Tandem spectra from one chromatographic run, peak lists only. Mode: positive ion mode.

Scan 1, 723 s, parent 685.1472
(679.454 821)
(621.421 735)
(563.386 728)
(554.369 770)
(525.354 813)
(505.338 864)
(447.292 770)
(438.786 713)
(438.288 999)
(409.769 949)
(409.268 885)
(380.245 785)
(351.226 628)
(117.089 678)

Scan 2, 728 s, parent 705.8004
(705.802 999)
(690.798 67)
(690.460 52)
(686.811 75)
(663.458 95)
(641.508 103)
(607.402 83)
(591.369 65)
(551.325 91)
(533.329 86)
(510.319 78)
(475.293 73)
(423.256 49)
(417.247 57)
(203.057 57)
(200.977 55)

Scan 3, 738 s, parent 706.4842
(706.485 999)
(704.505 53)
(679.465 47)
(621.422 45)
(607.394 52)
(554.879 44)
(551.329 57)
(525.359 44)
(495.272 58)
(467.815 48)
(467.305 45)
(447.295 50)
(438.281 65)
(389.251 63)
(203.054 49)
(186.125 40)
(157.103 40)

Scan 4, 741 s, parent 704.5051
(679.454 736)
(607.398 748)
(564.381 490)
(505.341 544)
(487.334 455)
(438.785 473)
(438.287 999)
(409.269 759)
(389.253 515)
(380.248 664)
(200.977 497)
(193.002 622)
(157.103 700)

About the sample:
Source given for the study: food metagenome
Instrument: maXis
Study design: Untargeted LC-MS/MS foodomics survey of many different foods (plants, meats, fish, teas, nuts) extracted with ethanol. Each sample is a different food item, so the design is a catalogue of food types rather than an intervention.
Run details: setting: food; food type: Cherries_sweet_raw_Queen_Anne_Bing; material: orchard view cherry; method: C18 RP-UHPLC, positive mode, Bruker maXis Impact; extract: ethanol
Data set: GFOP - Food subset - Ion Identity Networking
